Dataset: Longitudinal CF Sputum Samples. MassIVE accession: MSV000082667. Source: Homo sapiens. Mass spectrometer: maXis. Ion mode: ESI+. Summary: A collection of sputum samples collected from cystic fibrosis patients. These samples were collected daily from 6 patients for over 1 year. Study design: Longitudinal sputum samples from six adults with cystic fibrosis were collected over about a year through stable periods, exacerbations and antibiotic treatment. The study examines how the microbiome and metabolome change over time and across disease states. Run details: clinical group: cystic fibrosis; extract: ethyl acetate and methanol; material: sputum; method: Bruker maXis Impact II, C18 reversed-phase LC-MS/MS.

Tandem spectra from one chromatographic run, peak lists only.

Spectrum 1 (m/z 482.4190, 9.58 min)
Peak m/z | 85.0326 | 109.1043 | 121.1072 | 135.1172 | 144.1036 | 181.1595 | 324.2712 | 325.2721 | 380.3462 | 482.4176
RA | 100 | 10 | 8 | 8 | 24 | 6 | 56 | 16 | 9 | 70

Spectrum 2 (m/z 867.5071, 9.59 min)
Peak m/z | 184.0751 | 245.1367 | 385.2736 | 599.2612 | 604.5318 | 605.5424 | 623.3705 | 809.5850 | 865.6841 | 867.5094
RA | 37 | 5 | 4 | 16 | 4 | 6 | 5 | 4 | 4 | 100

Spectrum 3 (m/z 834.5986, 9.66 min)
Peak m/z | 184.0740 | 185.0757 | 236.2355 | 264.2688 | 361.2710 | 492.4756 | 493.4756 | 816.5825 | 832.5828 | 834.5989
RA | 100 | 8 | 10 | 19 | 18 | 31 | 9 | 7 | 8 | 8

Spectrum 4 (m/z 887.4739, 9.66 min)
Peak m/z | 184.0742 | 185.0811 | 269.2421 | 283.0180 | 456.3336 | 627.5304 | 629.5497 | 663.4043 | 884.7618 | 887.4717
RA | 75 | 14 | 6 | 7 | 9 | 8 | 8 | 11 | 10 | 100

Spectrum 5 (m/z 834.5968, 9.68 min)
Peak m/z | 184.0744 | 185.0765 | 236.2373 | 264.2679 | 265.2722 | 361.2729 | 474.4630 | 492.4757 | 493.4781 | 816.5847
RA | 100 | 7 | 15 | 32 | 6 | 15 | 8 | 41 | 16 | 8

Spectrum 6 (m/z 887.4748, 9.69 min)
Peak m/z | 184.0744 | 186.0794 | 269.2465 | 341.3019 | 629.5491 | 663.3929 | 884.6432 | 884.7493 | 885.7653 | 887.4745
RA | 53 | 5 | 7 | 5 | 10 | 6 | 6 | 5 | 7 | 100

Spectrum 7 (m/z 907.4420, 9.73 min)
Peak m/z | 184.0742 | 185.0759 | 269.2492 | 283.0189 | 627.5282 | 639.1998 | 639.2261 | 904.7187 | 905.7194 | 907.4445
RA | 100 | 6 | 8 | 7 | 7 | 6 | 7 | 13 | 20 | 38

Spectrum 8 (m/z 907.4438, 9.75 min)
Peak m/z | 115.1202 | 177.1100 | 184.0737 | 305.9810 | 455.3387 | 629.5370 | 639.1977 | 904.7222 | 905.7195 | 907.4392
RA | 4 | 5 | 100 | 4 | 4 | 5 | 5 | 8 | 6 | 37

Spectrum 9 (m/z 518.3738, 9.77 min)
Peak m/z | 178.1698 | 249.0689 | 291.2310 | 305.1258 | 361.1927 | 362.1949 | 417.2525 | 418.2547 | 473.3141 | 516.4485
RA | 7 | 8 | 9 | 10 | 100 | 16 | 32 | 13 | 8 | 6

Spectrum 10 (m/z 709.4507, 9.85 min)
Peak m/z | 125.0123 | 135.1158 | 184.0745 | 185.0811 | 186.0778 | 413.1865 | 465.3116 | 565.5489 | 653.4682 | 709.4481
RA | 4 | 3 | 100 | 24 | 11 | 6 | 11 | 9 | 4 | 47

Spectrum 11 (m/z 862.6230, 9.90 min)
Peak m/z | 184.0753 | 262.2528 | 263.2556 | 264.2713 | 265.2737 | 389.2976 | 518.4937 | 519.4928 | 842.5995 | 843.6015
RA | 100 | 33 | 14 | 28 | 14 | 13 | 62 | 40 | 11 | 29

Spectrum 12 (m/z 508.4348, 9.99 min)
Peak m/z | 85.0348 | 95.0872 | 109.1039 | 144.1007 | 161.1018 | 255.1654 | 320.1889 | 321.2862 | 506.3967 | 508.4322
RA | 23 | 14 | 10 | 17 | 8 | 14 | 9 | 7 | 9 | 100

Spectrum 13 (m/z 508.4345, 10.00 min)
Peak m/z | 85.0335 | 85.0690 | 96.0889 | 127.0778 | 137.1356 | 139.0756 | 144.0981 | 157.0529 | 463.3740 | 508.4350
RA | 29 | 16 | 11 | 20 | 10 | 17 | 18 | 11 | 16 | 100

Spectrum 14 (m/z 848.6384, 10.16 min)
Peak m/z | 135.1287 | 146.9817 | 184.0744 | 185.0802 | 250.2555 | 264.2680 | 506.4920 | 507.5110 | 789.5689 | 848.6497
RA | 2 | 4 | 100 | 4 | 9 | 3 | 14 | 6 | 4 | 10

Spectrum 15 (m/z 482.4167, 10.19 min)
Peak m/z | 139.1131 | 140.1112 | 172.0860 | 268.2960 | 280.3024 | 326.2871 | 327.2868 | 339.2831 | 382.3655 | 482.4157
RA | 6 | 7 | 11 | 23 | 8 | 100 | 6 | 6 | 8 | 8

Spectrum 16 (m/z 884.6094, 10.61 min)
Peak m/z | 115.1086 | 152.0407 | 184.0733 | 185.0772 | 235.1265 | 351.2169 | 552.2480 | 849.6177 | 880.7115 | 884.6064
RA | 4 | 6 | 51 | 13 | 5 | 5 | 5 | 4 | 7 | 100

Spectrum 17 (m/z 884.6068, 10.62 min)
Peak m/z | 120.0904 | 125.0003 | 184.0756 | 207.0708 | 283.0118 | 588.4254 | 868.7277 | 880.7445 | 882.7319 | 884.6083
RA | 2 | 2 | 45 | 2 | 2 | 2 | 2 | 2 | 2 | 100

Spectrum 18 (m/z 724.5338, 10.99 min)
Peak m/z | 146.9836 | 184.0742 | 185.0767 | 337.2769 | 361.2703 | 363.2912 | 540.4811 | 664.4612 | 668.4976 | 722.5548
RA | 16 | 99 | 10 | 10 | 14 | 10 | 15 | 14 | 8 | 100

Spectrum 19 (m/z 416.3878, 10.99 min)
Peak m/z | 142.0779 | 150.0930 | 151.1106 | 151.1379 | 153.0536 | 161.0941 | 162.0921 | 184.0739 | 192.1362 | 416.3849
RA | 5 | 21 | 9 | 9 | 6 | 5 | 5 | 10 | 8 | 100

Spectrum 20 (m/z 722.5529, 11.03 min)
Peak m/z | 184.0740 | 185.0779 | 279.2620 | 361.2719 | 720.5767 | 722.5526
RA | 98 | 13 | 3 | 7 | 6 | 100

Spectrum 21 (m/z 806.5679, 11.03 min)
Peak m/z | 146.9833 | 184.0744 | 361.2731 | 601.5142 | 623.4971 | 625.5106 | 747.4931 | 748.4940 | 749.5085 | 806.5612
RA | 44 | 100 | 24 | 13 | 38 | 22 | 45 | 21 | 31 | 62

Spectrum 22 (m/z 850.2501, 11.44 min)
Peak m/z | 146.9841 | 184.0766 | 281.0515 | 298.0808 | 355.0711 | 371.1013 | 372.1014 | 373.0724 | 429.0919 | 848.6403
RA | 12 | 100 | 12 | 12 | 34 | 17 | 16 | 13 | 15 | 12

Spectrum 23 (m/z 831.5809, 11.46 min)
Peak m/z | 97.0717 | 137.1406 | 164.0126 | 184.0756 | 185.0773 | 387.2849 | 645.5052 | 647.5095 | 776.5927 | 828.6253
RA | 4 | 6 | 4 | 100 | 11 | 5 | 4 | 4 | 10 | 5

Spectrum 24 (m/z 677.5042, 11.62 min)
Peak m/z | 107.0885 | 184.0758 | 435.2834 | 436.2773 | 565.3418 | 591.4774 | 632.5322 | 659.5035 | 675.5748 | 677.5073
RA | 8 | 84 | 11 | 7 | 8 | 9 | 8 | 11 | 6 | 100

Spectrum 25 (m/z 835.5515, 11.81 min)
Peak m/z | 105.0719 | 171.1192 | 184.0738 | 361.2755 | 369.2867 | 428.3053 | 449.2946 | 595.3437 | 693.6270 | 835.5549
RA | 9 | 8 | 80 | 15 | 9 | 8 | 12 | 29 | 9 | 100

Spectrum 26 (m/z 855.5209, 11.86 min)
Peak m/z | 184.0739 | 185.0773 | 241.2113 | 242.2250 | 429.2248 | 449.2876 | 615.3129 | 616.3151 | 852.6793 | 855.5194
RA | 100 | 12 | 9 | 7 | 11 | 7 | 26 | 13 | 5 | 94

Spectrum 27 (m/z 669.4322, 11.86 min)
Peak m/z | 83.0924 | 184.1781 | 189.0170 | 241.2154 | 242.2303 | 269.2495 | 429.2235 | 430.2321 | 667.5348 | 669.4357
RA | 12 | 10 | 23 | 100 | 10 | 12 | 86 | 31 | 13 | 88

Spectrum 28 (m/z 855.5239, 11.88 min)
Peak m/z | 184.0748 | 185.0776 | 186.0791 | 241.2170 | 242.2220 | 356.0706 | 429.2254 | 615.3136 | 616.3043 | 855.5237
RA | 84 | 9 | 9 | 10 | 8 | 8 | 12 | 26 | 13 | 100

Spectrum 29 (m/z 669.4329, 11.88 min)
Peak m/z | 189.0206 | 241.2171 | 242.2228 | 269.2457 | 429.2227 | 430.2229 | 431.2365 | 667.4888 | 667.5505 | 669.4297
RA | 9 | 55 | 12 | 8 | 100 | 35 | 10 | 8 | 8 | 80

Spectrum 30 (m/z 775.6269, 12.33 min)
Peak m/z | 164.0108 | 184.0744 | 185.0779 | 385.2693 | 463.2191 | 731.4964 | 732.5009 | 733.5085 | 772.6138 | 773.6261
RA | 5 | 100 | 6 | 4 | 3 | 12 | 3 | 3 | 4 | 3

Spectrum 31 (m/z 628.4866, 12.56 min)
Peak m/z | 99.0446 | 142.1580 | 264.2699 | 340.3640 | 495.2586 | 556.4346 | 560.5021 | 561.5046 | 564.5135 | 626.5449
RA | 10 | 7 | 8 | 9 | 7 | 7 | 100 | 38 | 7 | 8

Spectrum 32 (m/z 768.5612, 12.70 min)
Peak m/z | 146.9825 | 164.0077 | 184.0739 | 563.5330 | 626.5206 | 627.5313 | 709.5162 | 725.5115 | 766.5706 | 768.5654
RA | 10 | 8 | 100 | 12 | 7 | 11 | 16 | 8 | 11 | 17

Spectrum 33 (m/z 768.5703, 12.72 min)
Peak m/z | 120.9682 | 146.9836 | 164.0070 | 184.0749 | 625.5163 | 627.5315 | 709.5150 | 725.5094 | 766.5724 | 768.5779
RA | 6 | 8 | 13 | 100 | 10 | 12 | 14 | 6 | 8 | 6

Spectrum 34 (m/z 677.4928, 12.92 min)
Peak m/z | 161.1372 | 184.0736 | 185.0731 | 269.2491 | 395.2374 | 409.2505 | 437.2819 | 521.4570 | 537.4898 | 677.4917
RA | 12 | 100 | 11 | 15 | 10 | 20 | 11 | 10 | 11 | 13

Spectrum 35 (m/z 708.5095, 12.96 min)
Peak m/z | 124.9999 | 184.0750 | 185.0760 | 495.2632 | 551.3317 | 552.3282 | 607.3872 | 608.3925 | 640.4918 | 663.4487
RA | 8 | 100 | 11 | 10 | 26 | 18 | 33 | 33 | 9 | 37

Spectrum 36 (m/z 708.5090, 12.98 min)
Peak m/z | 184.0752 | 439.2019 | 495.2645 | 551.3228 | 552.3283 | 607.3873 | 608.3881 | 663.4482 | 664.4645 | 665.4604
RA | 82 | 13 | 81 | 100 | 43 | 98 | 25 | 68 | 18 | 19

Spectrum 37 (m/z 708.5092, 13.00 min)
Peak m/z | 184.0748 | 495.2653 | 496.2691 | 551.3273 | 552.3279 | 607.3893 | 608.3939 | 663.4521 | 664.4548 | 665.4639
RA | 23 | 50 | 19 | 82 | 23 | 100 | 31 | 78 | 29 | 11

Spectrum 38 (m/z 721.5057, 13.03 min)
Peak m/z | 184.0742 | 185.0797 | 337.2740 | 495.2736 | 551.3318 | 577.5148 | 607.3859 | 663.4539 | 679.4728 | 685.4434
RA | 100 | 12 | 8 | 8 | 6 | 9 | 13 | 9 | 7 | 6

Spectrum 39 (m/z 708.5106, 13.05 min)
Peak m/z | 184.0737 | 495.2658 | 496.2665 | 551.3267 | 552.3334 | 607.3917 | 608.3926 | 663.4522 | 664.4555 | 665.4568
RA | 24 | 66 | 20 | 100 | 37 | 98 | 36 | 92 | 32 | 11

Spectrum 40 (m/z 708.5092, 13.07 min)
Peak m/z | 184.0739 | 439.2019 | 495.2638 | 496.2678 | 551.3266 | 552.3308 | 607.3867 | 608.3900 | 663.4523 | 664.4551
RA | 24 | 10 | 73 | 22 | 99 | 31 | 100 | 43 | 68 | 36

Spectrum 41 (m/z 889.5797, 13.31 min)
Peak m/z | 184.0751 | 283.0252 | 562.2059 | 613.5603 | 626.5216 | 627.5368 | 628.5334 | 629.5462 | 630.5474 | 631.5596
RA | 32 | 15 | 15 | 14 | 13 | 24 | 18 | 100 | 34 | 26

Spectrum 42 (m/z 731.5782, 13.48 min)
Peak m/z | 99.1203 | 129.1028 | 184.0737 | 307.2997 | 339.2867 | 392.2891 | 587.5417 | 589.5556 | 591.5711 | 731.5845
RA | 11 | 19 | 69 | 20 | 100 | 19 | 13 | 36 | 15 | 11

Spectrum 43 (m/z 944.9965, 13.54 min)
Peak m/z | 572.1323 | 641.0709 | 774.8990 | 806.0927 | 813.0885 | 842.7377 | 867.8871 | 898.9667 | 941.4747 | 944.9891
RA | 20 | 21 | 21 | 24 | 21 | 25 | 24 | 25 | 32 | 100

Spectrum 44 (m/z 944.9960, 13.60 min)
Peak m/z | 530.8383 | 612.8882 | 724.7677 | 737.3003 | 767.8853 | 774.2531 | 790.0784 | 811.9415 | 819.6738 | 944.9940
RA | 29 | 30 | 29 | 40 | 33 | 28 | 30 | 32 | 31 | 100

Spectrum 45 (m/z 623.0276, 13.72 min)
Peak m/z | 203.0786 | 263.1312 | 393.8792 | 403.3804 | 434.9592 | 435.8425 | 455.9846 | 498.3482 | 536.0347 | 540.0072
RA | 45 | 42 | 48 | 45 | 44 | 41 | 46 | 42 | 42 | 100
